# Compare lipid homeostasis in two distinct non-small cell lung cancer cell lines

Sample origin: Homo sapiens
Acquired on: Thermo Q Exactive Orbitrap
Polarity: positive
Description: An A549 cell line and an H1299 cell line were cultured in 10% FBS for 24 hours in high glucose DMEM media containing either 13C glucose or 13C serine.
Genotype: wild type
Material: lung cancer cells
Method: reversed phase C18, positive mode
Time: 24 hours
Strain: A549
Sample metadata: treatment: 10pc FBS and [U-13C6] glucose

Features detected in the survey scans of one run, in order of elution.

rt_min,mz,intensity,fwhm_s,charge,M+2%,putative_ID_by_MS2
12.35,786.600,4.2e8,8,1,24,C44H85NO8P+
12.35,789.609,4.0e8,8,1,27,
12.35,744.553,1.3e8,7,1,21,
12.35,747.563,1.1e8,6,1,24,
12.35,808.581,4.6e7,7,1,-,
12.35,834.599,2.3e7,6,1,-,C48H85NO8P+
12.35,766.535,1.8e7,6,1,-,
12.35,792.549,1.7e7,9,1,27,
12.35,837.612,1.1e7,7,-,-,
12.35,757.596,6.8e6,6,1,80,
12.35,603.534,5.6e6,7,1,21,C39H72O5 [M+H-H2O]+
12.35,606.544,5.0e6,6,1,25,
12.36,799.643,2.7e7,10,1,76,
12.36,797.637,2.4e7,10,1,-,
12.36,796.634,1.9e7,9,-,-,
12.36,795.631,1.8e7,9,-,-,
12.36,795.564,1.4e7,6,1,-,
12.36,803.656,1.2e7,10,1,42,
12.36,755.591,5.9e6,7,-,-,
12.36,753.584,4.9e6,6,-,-,
12.36,754.587,4.9e6,6,-,-,
12.36,756.594,4.8e6,9,-,-,
12.41,781.596,1.3e7,6,1,70,
12.41,780.592,1.1e7,6,-,-,
12.42,768.553,3.9e8,6,1,19,
12.42,810.599,1.1e8,6,1,29,PC 38:4; C46H84NO8P [M+H]+
12.42,771.563,9.6e7,6,1,33,
12.42,813.608,5.5e7,6,1,-,
12.42,779.589,1.4e7,6,-,-,
12.42,793.543,1.3e7,6,1,-,
12.42,627.534,1.2e7,6,1,16,
12.42,823.642,1.1e7,7,1,78,
12.42,778.585,1.0e7,6,-,-,
12.42,821.634,1.0e7,7,-,-,
12.42,776.579,8.9e6,6,-,-,
12.42,777.581,8.7e6,6,-,-,
12.42,822.638,8.5e6,7,-,-,
12.42,820.631,8.0e6,6,-,-,
12.42,819.627,6.8e6,8,-,-,
12.42,827.656,5.7e6,6,1,45,
12.42,818.625,5.2e6,8,-,-,
12.42,785.610,4.9e6,6,-,-,
12.42,1536.097,3.7e6,5,1,71,
12.44,790.534,5.3e7,7,1,-,
12.44,832.581,1.1e7,8,1,-,
12.45,738.542,1.3e7,6,1,27,
12.45,741.553,1.0e7,6,1,21,
12.46,718.573,1.6e7,7,1,-,PC O-32:1; C40H80NO7P [M+H]+
12.46,728.609,5.0e6,9,-,-,
12.46,726.600,4.4e6,8,1,-,
12.52,730.618,3.9e6,10,-,-,
12.53,839.625,1.2e7,8,1,63,
12.53,720.589,1.2e7,7,1,18,PC O-32:0; C40H82NO7P [M+H]+
12.53,794.571,1.0e7,7,1,-,
12.53,723.599,7.1e6,7,1,-,
12.53,731.625,5.0e6,7,1,95,
12.53,735.639,3.9e6,7,1,66,
12.53,858.597,3.8e6,8,1,-,
12.53,729.615,3.7e6,11,-,-,
12.55,726.542,2.3e7,6,1,24,
12.55,836.615,1.9e7,7,1,41,
12.55,732.553,1.3e7,7,1,23,
12.55,797.580,8.6e6,8,1,-,
12.55,799.590,8.5e6,8,1,30,
12.55,729.552,7.4e6,7,1,29,
12.55,748.524,6.0e6,7,1,-,
12.55,738.623,4.7e6,6,1,-,
12.56,774.600,3.6e7,8,1,26,
12.56,777.610,3.4e7,8,1,35,
12.56,796.580,8.8e6,8,-,-,
12.56,735.563,8.1e6,7,1,-,
12.56,785.638,4.9e6,7,-,-,
12.56,787.643,4.7e6,8,1,69,
12.59,817.632,9.7e6,16,-,-,
12.60,702.542,1.2e8,7,1,14,C39H77NO7P+
12.60,724.524,3.0e7,7,1,-,
12.60,705.552,3.0e7,7,1,21,
12.60,713.579,7.9e6,7,1,86,
12.60,711.572,6.5e6,7,-,-,
12.60,717.593,4.9e6,7,1,-,
12.60,712.576,4.9e6,7,-,-,
12.60,709.566,4.2e6,7,-,-,
12.60,710.569,4.0e6,6,-,-,
12.60,746.507,4.0e6,7,1,-,
12.60,550.628,3.7e6,11,1,13,
12.62,744.589,5.5e7,7,1,-,
12.62,766.571,1.1e7,7,1,-,
12.67,764.639,1.1e7,6,1,12,
12.67,757.641,8.5e6,8,1,-,
12.67,753.628,4.4e6,8,-,-,
12.67,754.631,3.6e6,8,-,-,
12.68,746.605,6.1e7,8,1,16,
12.68,749.615,3.0e7,8,1,22,
12.68,768.586,1.3e7,7,1,-,
12.68,755.635,7.0e6,8,1,-,
12.68,761.653,5.2e6,7,1,47,
12.70,800.616,1.1e7,8,1,31,C45H86NO8P [M+H]+
12.70,803.625,1.1e7,8,1,46,
12.70,759.642,1.0e7,7,1,-,
12.70,684.202,6.6e6,6,1,49,
